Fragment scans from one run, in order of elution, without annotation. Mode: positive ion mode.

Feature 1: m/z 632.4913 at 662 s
(122.0964, 2)|(158.9667, 4)|(199.1034, 2)|(220.0946, 2)|(226.9511, 15)|(322.2724, 2)|(362.9303, 10)|(363.9290, 3)
(398.3116, 2)|(420.3111, 2)|(430.9162, 14)|(431.9187, 2)|(432.3392, 2)|(464.3335, 2)|(482.5558, 2)|(490.3640, 2)
(498.9059, 3)|(499.9581, 2)|(616.5720, 3)|(629.4970, 33)|(630.4996, 16)|(632.4891, 100)

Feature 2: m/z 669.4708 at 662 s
(136.1052, 4)|(214.1516, 5)|(226.9506, 9)|(226.9785, 4)|(265.9587, 4)|(290.1444, 4)|(294.9431, 4)|(302.1907, 4)
(319.1535, 4)|(351.1908, 4)|(362.9256, 12)|(368.1064, 4)|(405.2795, 5)|(430.9125, 10)|(552.9330, 4)|(604.4847, 4)
(619.5855, 4)|(658.4611, 4)|(666.9863, 4)|(667.4246, 10)|(667.4947, 9)|(669.4658, 100)

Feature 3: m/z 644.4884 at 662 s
(188.1292, 20)|(218.0859, 18)|(226.9545, 23)|(274.1068, 23)|(306.9028, 17)|(339.1617, 15)|(341.1728, 21)|(362.9354, 28)
(432.3475, 16)|(490.4470, 17)|(517.5146, 19)|(531.3212, 18)|(540.8994, 15)|(573.4407, 15)|(611.4303, 16)|(640.4425, 22)
(640.9457, 42)|(641.1921, 15)|(641.3994, 17)|(641.4457, 30)|(642.4963, 28)|(644.4803, 100)

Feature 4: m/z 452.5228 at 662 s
(180.9957, 8)|(212.2369, 10)|(213.1104, 7)|(256.2981, 9)|(259.0245, 10)|(320.8640, 9)|(385.1621, 9)|(406.4742, 10)
(406.8754, 8)|(413.2822, 7)|(413.3469, 11)|(449.2844, 7)|(450.3317, 9)|(450.5016, 7)|(452.5197, 100)

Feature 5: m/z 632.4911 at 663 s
(136.0355, 5)|(158.9647, 10)|(197.1036, 5)|(200.9945, 6)|(226.9519, 20)|(292.1372, 5)|(322.2772, 6)|(348.2968, 6)
(362.9250, 19)|(364.2757, 6)|(418.2847, 6)|(430.9168, 22)|(448.3443, 7)|(478.3487, 5)|(494.5667, 7)|(498.9090, 6)
(569.3163, 6)|(598.4164, 5)|(629.4971, 22)|(630.5007, 14)|(630.5546, 8)|(632.4892, 100)

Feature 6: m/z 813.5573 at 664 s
(139.1115, 7)|(221.1111, 7)|(226.9544, 6)|(246.1107, 8)|(306.2337, 7)|(306.2616, 7)|(362.9349, 9)|(398.2638, 7)
(427.2733, 7)|(438.2174, 8)|(497.3048, 10)|(515.3168, 7)|(681.4136, 35)|(682.4204, 15)|(683.4401, 9)|(775.0195, 7)
(809.5290, 12)|(809.6541, 7)|(810.5754, 17)|(811.5489, 39)|(811.6750, 7)|(813.5476, 100)

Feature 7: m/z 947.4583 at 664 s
(158.9632, 8)|(198.2310, 6)|(216.9286, 5)|(220.8094, 5)|(226.9516, 5)|(321.1721, 5)|(430.9165, 5)|(438.5040, 10)
(441.2978, 18)|(443.4103, 5)|(494.5667, 9)|(495.5719, 12)|(548.4661, 7)|(634.8631, 7)|(744.8272, 6)|(825.5220, 5)
(943.6125, 7)|(943.6966, 12)|(944.5688, 6)|(944.6285, 6)|(945.6334, 12)|(947.4535, 100)

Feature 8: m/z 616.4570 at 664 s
(221.1230, 4)|(221.2236, 4)|(270.9827, 4)|(297.1855, 4)|(297.2953, 4)|(385.2791, 4)|(502.4124, 4)|(536.0417, 4)
(548.4642, 100)|(548.5620, 4)|(549.4680, 62)|(550.4746, 15)|(570.4423, 5)|(571.4440, 8)|(573.4575, 4)|(583.4180, 4)
(612.9180, 5)|(613.3397, 7)|(613.5377, 4)|(614.4481, 5)|(614.7014, 4)|(616.4538, 7)

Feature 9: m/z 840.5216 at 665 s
(158.9635, 2)|(218.9122, 1)|(226.9545, 10)|(229.0665, 1)|(242.9147, 1)|(362.9263, 2)|(386.2697, 3)|(387.2716, 2)
(408.2534, 4)|(417.2631, 4)|(419.2761, 12)|(420.2797, 6)|(444.2232, 1)|(549.4614, 1)|(566.8942, 2)|(619.2976, 1)
(657.5101, 1)|(702.8606, 4)|(805.5445, 2)|(836.5688, 3)|(837.5576, 2)|(840.5161, 100)

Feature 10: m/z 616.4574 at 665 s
(158.9679, 6)|(214.0873, 4)|(218.9210, 4)|(321.2004, 4)|(359.2194, 4)|(481.2624, 4)|(545.8572, 4)|(548.4677, 100)
(548.5431, 6)|(549.4721, 37)|(550.4709, 12)|(551.4808, 6)|(570.4509, 10)|(571.4504, 6)|(573.0062, 4)|(577.3594, 4)
(584.8796, 4)|(606.3821, 4)|(613.2909, 7)|(613.8873, 4)|(614.4024, 4)|(614.4845, 5)

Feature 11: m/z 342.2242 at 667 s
(94.1222, 6)|(107.9694, 7)|(120.0021, 5)|(130.1271, 6)|(144.1359, 7)|(163.0944, 5)|(184.8950, 7)|(200.2012, 7)
(221.1906, 5)|(229.2349, 6)|(256.2576, 6)|(259.1400, 5)|(260.0721, 6)|(266.2892, 7)|(273.1615, 6)|(299.1021, 8)
(308.6964, 8)|(317.2077, 5)|(322.1243, 6)|(340.1829, 7)|(340.3575, 100)|(342.2214, 20)

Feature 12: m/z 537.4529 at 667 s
(209.0453, 14)|(250.2574, 18)|(256.2577, 11)|(268.9682, 14)|(276.1657, 15)|(276.2682, 11)|(284.2976, 15)|(336.9268, 20)
(360.3209, 13)|(441.2992, 17)|(442.2997, 11)|(444.3778, 11)|(449.9656, 12)|(453.2936, 20)|(495.5426, 12)|(520.4664, 15)
(522.4955, 11)|(534.3875, 11)|(534.4376, 14)|(535.3933, 14)|(535.4374, 18)|(537.4510, 100)

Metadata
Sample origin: Cyanobacteria
Mass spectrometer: maXis
Preparation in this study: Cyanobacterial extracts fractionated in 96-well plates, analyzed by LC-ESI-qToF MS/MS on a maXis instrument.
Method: LC-ESI-qToF MS/MS, maXis
Dataset: Cyanobacteria
Repository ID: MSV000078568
